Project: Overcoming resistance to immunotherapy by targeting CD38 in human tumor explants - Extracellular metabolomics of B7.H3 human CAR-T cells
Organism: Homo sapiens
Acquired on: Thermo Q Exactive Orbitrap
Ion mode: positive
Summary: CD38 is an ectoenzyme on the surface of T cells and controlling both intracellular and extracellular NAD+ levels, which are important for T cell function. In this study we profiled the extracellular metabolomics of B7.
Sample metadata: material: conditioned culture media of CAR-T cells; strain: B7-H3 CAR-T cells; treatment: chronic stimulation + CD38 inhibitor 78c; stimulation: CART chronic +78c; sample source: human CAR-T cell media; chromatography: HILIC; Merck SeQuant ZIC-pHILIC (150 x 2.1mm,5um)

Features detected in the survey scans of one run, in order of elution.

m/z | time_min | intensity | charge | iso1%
601.847 | 17.67 | 9.4e5 | - | -
678.770 | 17.67 | 7.9e5 | - | -
645.811 | 17.67 | 7.8e5 | - | -
709.783 | 17.67 | 6.4e5 | - | -
865.286 | 17.67 | 5.5e5 | - | -
497.856 | 17.67 | 4.4e5 | - | -
276.914 | 17.69 | 3.6e6 | - | -
610.865 | 17.69 | 3.0e6 | - | -
778.830 | 17.69 | 2.5e6 | - | -
842.802 | 17.69 | 1.1e6 | - | -
106.972 | 17.69 | 1.1e6 | - | -
659.778 | 17.69 | 1.1e6 | - | -
990.758 | 17.69 | 1.1e6 | - | -
531.833 | 17.69 | 1.1e6 | - | -
855.766 | 17.69 | 1.0e6 | - | -
583.811 | 17.69 | 8.2e5 | - | -
426.869 | 17.69 | 8.1e5 | - | -
854.295 | 17.69 | 7.1e5 | - | -
594.833 | 17.69 | 7.0e5 | - | -
359.896 | 17.69 | 6.5e5 | - | -
770.312 | 17.69 | 5.5e5 | - | -
803.285 | 17.69 | 5.4e5 | - | -
209.973 | 17.69 | 4.8e5 | - | -
559.856 | 17.69 | 4.7e5 | - | -
528.888 | 17.69 | 4.1e5 | - | -
70.315 | 17.69 | 3.6e5 | - | -
769.812 | 17.71 | 2.6e6 | - | -
707.812 | 17.71 | 2.1e6 | - | -
612.838 | 17.71 | 1.4e6 | - | -
634.820 | 17.71 | 1.4e6 | - | -
581.839 | 17.71 | 1.3e6 | - | -
550.838 | 17.71 | 1.2e6 | - | -
466.842 | 17.71 | 8.9e5 | - | -
572.807 | 17.71 | 8.7e5 | - | -
834.786 | 17.71 | 6.1e5 | - | -
823.295 | 17.71 | 6.1e5 | - | -
317.916 | 17.71 | 5.8e5 | - | -
765.741 | 17.71 | 4.9e5 | - | -
728.321 | 17.71 | 4.6e5 | - | -
801.313 | 17.71 | 4.2e5 | - | -
976.666 | 17.71 | 4.0e5 | - | -
740.784 | 17.73 | 9.7e5 | - | -
835.757 | 17.73 | 6.7e5 | - | -
875.776 | 17.75 | 2.2e6 | - | -
802.784 | 17.75 | 1.8e6 | - | -
665.821 | 17.75 | 1.7e6 | - | -
603.820 | 17.75 | 1.2e6 | - | -
561.829 | 17.75 | 1.2e6 | - | -
643.838 | 17.75 | 1.2e6 | - | -
813.776 | 17.75 | 1.1e6 | - | -
623.829 | 17.75 | 1.1e6 | - | -
784.735 | 17.75 | 9.6e5 | - | -
128.965 | 17.75 | 8.9e5 | - | -
532.834 | 17.75 | 7.9e5 | - | -
750.303 | 17.75 | 7.7e5 | - | -
357.908 | 17.75 | 7.5e5 | - | -
739.313 | 17.75 | 7.5e5 | 2 | 130
946.793 | 17.75 | 7.1e5 | - | -
918.268 | 17.75 | 5.9e5 | - | -
939.750 | 17.75 | 5.8e5 | - | -
638.797 | 17.75 | 5.6e5 | - | -
762.765 | 17.75 | 5.5e5 | - | -
817.721 | 17.75 | 5.3e5 | - | -
423.880 | 17.75 | 5.2e5 | - | -
887.267 | 17.75 | 4.9e5 | - | -
550.870 | 17.75 | 4.2e5 | - | -
77.643 | 17.75 | 4.0e5 | - | -
773.757 | 17.75 | 3.9e5 | - | -
82.089 | 17.75 | 3.8e5 | - | -
698.766 | 17.77 | 3.4e6 | - | -
826.740 | 17.77 | 3.4e6 | 1 | 15
742.757 | 17.77 | 3.4e6 | - | -
844.775 | 17.77 | 3.1e6 | - | -
928.759 | 17.77 | 2.9e6 | 1 | 17
968.776 | 17.77 | 2.8e6 | 1 | 15
242.284 | 17.77 | 2.7e6 | - | -
780.803 | 17.77 | 2.4e6 | - | -
791.794 | 17.77 | 2.0e6 | - | -
727.821 | 17.77 | 1.9e6 | - | -
464.859 | 17.77 | 1.8e6 | - | -
895.786 | 17.77 | 1.8e6 | - | -
696.820 | 17.77 | 1.7e6 | 1 | 26
128.994 | 17.77 | 1.6e6 | - | -
886.765 | 17.77 | 1.6e6 | - | -
718.802 | 17.77 | 1.5e6 | - | -
932.704 | 17.77 | 1.4e6 | - | -
866.758 | 17.77 | 1.4e6 | - | -
605.792 | 17.77 | 1.4e6 | - | -
954.684 | 17.77 | 1.3e6 | - | -
541.820 | 17.77 | 1.3e6 | - | -
687.802 | 17.77 | 1.3e6 | - | -
870.703 | 17.77 | 1.3e6 | - | -
917.767 | 17.77 | 1.3e6 | - | -
910.722 | 17.77 | 1.3e6 | - | -
656.802 | 17.77 | 1.2e6 | - | -
128.937 | 17.77 | 1.2e6 | - | -
771.784 | 17.77 | 1.2e6 | - | -
499.829 | 17.77 | 1.1e6 | - | -
758.820 | 17.77 | 1.0e6 | - | -
897.757 | 17.77 | 1.0e6 | - | -
